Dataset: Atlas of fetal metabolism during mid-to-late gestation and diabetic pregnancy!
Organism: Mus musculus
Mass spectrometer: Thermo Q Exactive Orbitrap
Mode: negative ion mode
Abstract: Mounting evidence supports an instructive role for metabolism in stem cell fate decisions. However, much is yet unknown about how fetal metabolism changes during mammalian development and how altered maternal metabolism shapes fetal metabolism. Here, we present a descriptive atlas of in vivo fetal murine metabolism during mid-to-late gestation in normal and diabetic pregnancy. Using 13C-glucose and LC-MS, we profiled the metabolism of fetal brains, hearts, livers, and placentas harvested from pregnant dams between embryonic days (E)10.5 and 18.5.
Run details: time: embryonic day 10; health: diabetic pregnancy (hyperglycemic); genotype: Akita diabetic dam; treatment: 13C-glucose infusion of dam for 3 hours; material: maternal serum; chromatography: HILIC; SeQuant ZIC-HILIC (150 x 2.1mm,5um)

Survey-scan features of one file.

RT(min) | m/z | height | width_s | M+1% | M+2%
16.80 | 458.831 | 3.0e5 | 12 | - | -
16.80 | 668.760 | 2.9e5 | 12 | - | -
16.80 | 376.369 | 2.8e5 | 12 | - | -
16.80 | 294.953 | 2.1e5 | 23 | - | -
16.80 | 122.956 | 1.8e5 | 19 | - | -
16.80 | 188.920 | 1.6e5 | 19 | - | -
16.80 | 122.975 | 1.6e5 | 26 | - | -
16.80 | 183.023 | 1.5e5 | 26 | - | -
16.80 | 188.915 | 1.3e5 | 23 | - | -
16.80 | 564.795 | 1.3e5 | 16 | - | -
16.80 | 184.993 | 1.3e5 | 26 | - | -
16.80 | 188.954 | 1.2e5 | 23 | - | -
16.80 | 183.028 | 9.3e4 | 86 | - | -
16.80 | 144.927 | 9.2e4 | 19 | - | -
16.80 | 144.992 | 9.1e4 | 26 | - | -
16.80 | 228.907 | 8.0e4 | 19 | - | -
16.85 | 204.989 | 3.1e5 | 13 | - | -
16.85 | 290.892 | 2.9e5 | 13 | - | -
16.85 | 204.833 | 2.6e5 | 13 | - | -
16.85 | 269.900 | 2.2e5 | 13 | - | -
16.85 | 350.893 | 1.3e5 | 13 | - | -
16.90 | 488.806 | 5.7e5 | 12 | - | -
16.90 | 138.921 | 3.0e5 | 13 | - | -
16.90 | 309.871 | 2.7e5 | 13 | - | -
16.90 | 138.983 | 2.7e5 | 16 | - | -
16.90 | 182.936 | 1.8e5 | 69 | - | -
16.90 | 180.950 | 1.3e5 | 16 | - | -
16.96 | 444.777 | 5.2e5 | 13 | - | -
16.96 | 244.930 | 4.7e5 | 19 | - | -
16.96 | 520.727 | 4.6e5 | 9 | - | -
16.96 | 116.943 | 4.3e5 | 16 | - | -
16.96 | 406.822 | 4.3e5 | 16 | - | -
16.96 | 526.761 | 3.7e5 | 12 | - | -
16.96 | 366.867 | 3.6e5 | 12 | - | -
16.96 | 158.949 | 3.4e5 | 22 | - | -
16.96 | 220.848 | 2.8e5 | 12 | - | -
16.96 | 220.799 | 2.7e5 | 22 | - | -
16.96 | 224.882 | 2.6e5 | 16 | - | -
16.96 | 204.942 | 2.5e5 | 16 | - | -
16.96 | 325.845 | 2.4e5 | 19 | - | -
16.96 | 181.946 | 2.3e5 | 19 | - | -
16.96 | 240.895 | 1.8e5 | 13 | - | -
16.96 | 163.935 | 1.6e5 | 12 | - | -
16.96 | 166.935 | 1.3e5 | 16 | - | -
16.96 | 199.955 | 1.3e5 | 32 | - | -
17.01 | 376.808 | 5.4e5 | 16 | - | -
17.01 | 203.907 | 4.9e5 | 16 | - | -
17.01 | 602.673 | 4.5e5 | 13 | - | -
17.01 | 582.689 | 4.1e5 | 13 | - | -
17.01 | 642.691 | 4.0e5 | 10 | - | -
17.01 | 680.647 | 3.8e5 | 13 | - | -
17.01 | 284.884 | 3.7e5 | 19 | - | -
17.01 | 138.957 | 3.2e5 | 22 | - | -
17.01 | 160.969 | 3.1e5 | 16 | - | -
17.01 | 536.701 | 3.0e5 | 10 | - | -
17.01 | 116.961 | 2.9e5 | 29 | - | -
17.01 | 604.735 | 2.9e5 | 13 | - | -
17.01 | 194.906 | 2.3e5 | 19 | - | -
17.01 | 72.974 | 2.3e5 | 19 | - | -
17.01 | 362.794 | 2.2e5 | 13 | - | -
17.01 | 160.940 | 2.2e5 | 13 | - | -
17.01 | 280.849 | 2.1e5 | 19 | - | -
17.01 | 544.733 | 2.1e5 | 10 | - | -
17.01 | 341.819 | 1.9e5 | 13 | - | -
17.01 | 198.893 | 1.8e5 | 20 | - | -
17.01 | 385.808 | 1.5e5 | 13 | - | -
17.01 | 236.817 | 1.5e5 | 20 | - | -
17.01 | 324.838 | 1.2e5 | 16 | - | -
17.06 | 522.751 | 5.0e5 | 13 | - | -
17.06 | 560.707 | 4.4e5 | 16 | - | -
17.06 | 618.647 | 4.2e5 | 13 | - | -
17.06 | 598.663 | 4.2e5 | 16 | - | -
17.06 | 634.620 | 4.0e5 | 13 | - | -
17.06 | 696.621 | 3.8e5 | 13 | - | -
17.06 | 116.991 | 3.7e5 | 22 | - | -
17.06 | 660.664 | 3.4e5 | 13 | - | -
17.06 | 116.966 | 3.2e5 | 17 | - | -
17.06 | 160.893 | 2.8e5 | 19 | - | -
17.06 | 154.934 | 2.7e5 | 13 | - | -
17.06 | 116.949 | 2.7e5 | 13 | - | -
17.06 | 622.707 | 2.6e5 | 16 | - | -
17.06 | 636.619 | 2.5e5 | 13 | - | -
17.06 | 159.964 | 2.4e5 | 23 | - | -
17.06 | 718.603 | 2.3e5 | 13 | - | -
17.06 | 758.621 | 2.3e5 | 13 | - | -
17.06 | 734.576 | 2.1e5 | 13 | - | -
17.06 | 698.619 | 2.1e5 | 13 | - | -
17.06 | 116.963 | 2.0e5 | 26 | - | -
17.06 | 159.005 | 2.0e5 | 26 | - | -
17.06 | 552.674 | 2.0e5 | 13 | - | -
17.06 | 796.577 | 1.9e5 | 13 | - | -
17.06 | 834.532 | 1.8e5 | 13 | - | -
17.06 | 198.911 | 1.8e5 | 20 | - | -
17.06 | 736.575 | 1.7e5 | 13 | - | -
17.06 | 210.880 | 1.7e5 | 17 | - | -
17.06 | 179.909 | 1.6e5 | 23 | - | -
17.06 | 482.798 | 1.6e5 | 16 | - | -
17.06 | 500.706 | 1.5e5 | 10 | - | -
17.06 | 418.760 | 1.5e5 | 16 | - | -
17.06 | 160.953 | 1.4e5 | 26 | - | -
